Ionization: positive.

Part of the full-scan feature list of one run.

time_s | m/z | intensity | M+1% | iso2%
1066 | 401.280 | 1.6e2 | - | -
1066 | 515.419 | 1.6e2 | - | -
1066 | 451.386 | 1.6e2 | - | -
1067 | 517.431 | 2.3e2 | - | -
1067 | 531.437 | 2.2e2 | - | -
1067 | 493.434 | 2.0e2 | - | -
1067 | 509.457 | 1.8e2 | - | -
1067 | 533.467 | 1.5e2 | - | -
1067 | 534.480 | 1.4e2 | - | -
1067 | 146.978 | 3.3e2 | - | -
1067 | 486.818 | 3.1e2 | 37 | -
1067 | 527.846 | 2.1e2 | - | -
1069 | 490.808 | 1.6e3 | 28 | -
1069 | 449.785 | 7.8e2 | 11 | -
1069 | 334.871 | 6.9e2 | - | -
1069 | 141.921 | 6.1e2 | 18 | 73
1069 | 139.986 | 4.7e2 | - | -
1069 | 453.786 | 3.8e2 | - | -
1069 | 295.842 | 1.1e3 | - | -
1069 | 111.015 | 8.4e2 | - | -
1069 | 190.977 | 7.3e2 | - | -
1069 | 102.507 | 7.0e2 | - | -
1069 | 340.868 | 5.8e2 | - | -
1069 | 105.962 | 5.1e2 | - | -
1069 | 192.975 | 4.6e2 | - | -
1069 | 103.506 | 4.6e2 | - | -
1069 | 112.015 | 4.3e2 | - | -
1069 | 107.961 | 3.4e2 | - | -
1069 | 104.506 | 3.4e2 | - | -
1069 | 171.984 | 3.2e2 | - | -
1069 | 194.976 | 3.1e2 | - | -
1069 | 109.961 | 2.5e2 | - | -
1069 | 312.882 | 1.9e2 | - | -
1070 | 151.946 | 8.2e2 | - | -
1070 | 139.921 | 7.1e2 | - | -
1070 | 184.945 | 3.2e2 | - | -
1071 | 133.928 | 1.8e2 | - | -
1071 | 172.953 | 6.4e2 | - | -
1071 | 131.929 | 3.8e2 | - | -
1071 | 144.981 | 2.8e2 | - | -
